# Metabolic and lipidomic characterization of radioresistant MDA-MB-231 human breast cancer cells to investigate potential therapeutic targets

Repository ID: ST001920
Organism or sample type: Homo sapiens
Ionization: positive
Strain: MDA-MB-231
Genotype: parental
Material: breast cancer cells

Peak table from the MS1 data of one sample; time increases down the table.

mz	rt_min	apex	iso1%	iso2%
840.8	1.47	1.7e4	67	-
611.1	1.47	3.5e4	-	-
733.5	1.47	3.3e4	-	-
785.9	1.47	3.3e4	-	-
578.7	1.47	3.1e4	50	-
1014.3	1.47	3.0e4	37	-
814.6	1.47	2.7e4	79	-
734.8	1.47	2.5e4	-	-
817.7	1.47	2.4e4	-	-
824.5	1.47	2.4e4	77	-
783.6	1.47	2.4e4	-	-
784.2	1.47	2.4e4	-	-
822.5	1.47	2.2e4	78	-
768.2	1.47	2.2e4	-	-
611.7	1.47	2.2e4	-	-
832.5	1.47	2.1e4	82	-
625.4	1.47	2.1e4	-	-
645.0	1.47	2.1e4	-	-
793.6	1.47	2.1e4	-	-
895.6	1.47	2.0e4	-	-
718.5	1.47	2.0e4	-	-
584.9	1.47	2.0e4	60	-
1041.3	1.47	1.9e4	95	-
985.3	1.47	1.9e4	88	-
774.7	1.47	1.9e4	63	-
564.3	1.47	1.9e4	-	-
895.0	1.47	1.8e4	-	-
798.3	1.47	1.7e4	-	-
504.7	1.47	1.7e4	-	-
641.2	1.47	1.7e4	-	-
592.2	1.47	1.7e4	-	-
633.1	1.47	1.7e4	-	-
812.3	1.47	1.6e4	79	-
835.2	1.47	1.6e4	-	-
1010.2	1.48	3.3e4	-	-
1009.1	1.48	3.1e4	79	-
820.8	1.48	2.8e4	-	-
758.1	1.48	2.8e4	-	-
759.7	1.48	2.7e4	-	-
733.7	1.48	2.7e4	-	-
608.3	1.48	2.7e4	-	-
821.0	1.48	2.6e4	56	-
815.1	1.48	2.5e4	78	-
592.8	1.48	2.4e4	-	-
785.1	1.48	2.3e4	-	-
824.8	1.48	2.3e4	81	-
808.5	1.48	1.9e4	-	-
684.1	1.48	1.9e4	-	-
824.3	1.48	1.9e4	-	-
564.0	1.48	1.8e4	-	-
809.5	1.48	1.8e4	-	-
834.8	1.48	1.8e4	-	-
586.2	1.48	1.7e4	-	-
776.5	1.48	1.7e4	75	-
562.6	1.48	1.7e4	-	-
1045.6	1.48	1.7e4	-	-
831.3	1.48	1.6e4	-	-
781.9	1.48	1.6e4	-	-
615.3	1.48	1.6e4	-	-
576.1	1.48	1.6e4	-	-
800.1	1.48	3.4e4	-	-
720.4	1.48	2.9e4	-	-
746.6	1.48	3.1e4	60	-
820.1	1.48	3.0e4	-	-
895.3	1.48	2.4e4	-	-
816.7	1.48	2.3e4	-	-
810.5	1.48	2.2e4	-	-
799.3	1.48	2.1e4	-	-
614.8	1.48	1.8e4	-	-
640.8	1.48	1.8e4	-	-
772.6	1.48	1.7e4	-	-
596.3	1.48	1.7e4	-	-
608.6	1.48	2.8e4	-	-
759.2	1.48	2.7e4	-	-
816.4	1.48	2.4e4	-	-
798.9	1.48	2.2e4	-	-
508.8	1.48	2.2e4	-	-
594.0	1.48	2.1e4	-	-
782.2	1.48	2.1e4	-	-
677.4	1.48	2.0e4	-	-
622.8	1.48	1.8e4	-	-
578.8	1.49	3.2e4	-	-
721.0	1.50	2.2e4	-	-
612.9	1.50	2.2e4	-	-
820.5	1.50	2.2e4	-	-
790.3	1.50	2.1e4	-	-
1014.4	1.50	2.1e4	57	-
630.9	1.50	2.1e4	-	-
606.8	1.50	2.0e4	-	-
508.6	1.50	2.0e4	-	-
733.5	1.50	3.4e4	-	-
817.1	1.50	3.3e4	-	-
734.5	1.50	2.9e4	56	-
746.6	1.50	2.8e4	-	-
595.3	1.50	2.5e4	-	-
706.5	1.50	2.4e4	-	-
733.2	1.50	2.4e4	-	-
625.1	1.50	2.4e4	-	-
768.5	1.50	2.1e4	-	-
832.9	1.50	2.1e4	-	-
611.9	1.50	2.1e4	-	-
808.3	1.50	2.0e4	63	-
590.8	1.50	1.9e4	-	-
824.9	1.50	1.9e4	-	-
614.9	1.50	1.9e4	-	-
812.5	1.50	1.8e4	-	-
522.9	1.50	1.8e4	-	-
731.9	1.50	1.8e4	-	-
792.6	1.50	1.8e4	62	-
633.0	1.50	1.8e4	-	-
810.0	1.50	1.8e4	-	-
771.3	1.50	1.8e4	71	-
640.2	1.50	1.8e4	-	-
1034.7	1.50	1.7e4	-	-
730.6	1.50	1.6e4	-	-
1034.4	1.50	1.6e4	-	-
818.0	1.50	3.3e4	-	-
609.9	1.50	2.8e4	-	-
585.2	1.50	2.8e4	27	-
594.3	1.50	2.6e4	-	-
532.0	1.50	2.3e4	47	-
577.0	1.50	2.2e4	-	-
596.0	1.50	2.0e4	-	-
577.3	1.50	1.9e4	-	-
626.5	1.50	1.9e4	-	-
775.0	1.50	1.7e4	-	-
792.5	1.50	1.7e4	68	-
624.0	1.50	1.6e4	-	-
811.3	1.50	1.6e4	-	-
823.4	1.50	2.2e4	67	-
504.5	1.50	2.1e4	-	-
823.2	1.50	2.0e4	-	-
720.6	1.50	1.9e4	61	-
718.5	1.50	1.9e4	-	-
550.6	1.50	1.7e4	-	-
1055.3	1.50	1.6e4	60	-
1071.2	1.50	1.6e4	-	-
805.0	1.50	2.9e4	-	-
792.1	1.50	2.1e4	-	-
592.3	1.50	2.1e4	-	-
834.4	1.50	1.9e4	-	-
791.0	1.50	1.8e4	-	-
795.6	1.50	1.8e4	80	-
831.9	1.50	1.7e4	-	-
1014.7	1.50	1.6e4	-	-
615.9	1.50	1.6e4	-	-
642.4	1.50	1.6e4	-	-
748.8	1.50	1.6e4	-	-
815.1	1.51	2.6e4	-	-
806.5	1.51	2.2e4	-	-
774.4	1.51	2.0e4	-	-
1169.0	1.51	1.7e4	-	-
773.6	1.51	1.6e4	-	-
720.1	1.52	2.0e4	-	-
633.0	1.52	1.7e4	62	-
537.1	1.52	1.7e4	-	-
594.4	1.52	3.1e4	-	-
835.5	1.52	3.1e4	38	-
1009.3	1.52	2.9e4	-	-
817.3	1.52	2.8e4	-	-
814.8	1.52	2.3e4	-	-
576.3	1.52	2.2e4	-	-
532.1	1.52	2.2e4	-	-
776.1	1.52	2.0e4	77	-
831.5	1.52	2.0e4	-	-
821.3	1.52	1.9e4	-	-
831.7	1.52	1.6e4	-	-
830.9	1.52	1.6e4	-	-
575.0	1.52	1.6e4	-	-
611.1	1.52	3.0e4	55	-
822.7	1.52	2.9e4	73	-
833.0	1.52	2.6e4	76	-
818.0	1.52	2.6e4	-	-
576.6	1.52	2.5e4	-	-
593.0	1.52	2.4e4	-	-
834.1	1.52	2.3e4	72	-
612.0	1.52	2.2e4	-	-
747.8	1.52	2.1e4	-	-
564.1	1.52	2.1e4	-	-
895.8	1.52	2.0e4	-	-
815.8	1.52	2.0e4	-	-
579.5	1.52	1.9e4	-	-
830.5	1.52	1.9e4	-	-
638.9	1.52	1.9e4	-	-
706.3	1.52	1.9e4	-	-
790.4	1.52	1.9e4	-	-
822.4	1.52	1.8e4	-	-
985.1	1.52	1.8e4	-	-
1033.5	1.52	1.7e4	-	-
832.6	1.52	1.7e4	-	-
590.4	1.52	1.7e4	-	-
679.9	1.52	1.7e4	-	-
719.5	1.52	1.7e4	-	-
793.3	1.52	1.6e4	-	-
607.8	1.52	1.6e4	-	-
775.3	1.52	1.6e4	-	-
641.3	1.52	1.6e4	-	-
735.6	1.52	1.6e4	-	-
823.5	1.52	1.6e4	-	-
772.6	1.52	1.6e4	-	-
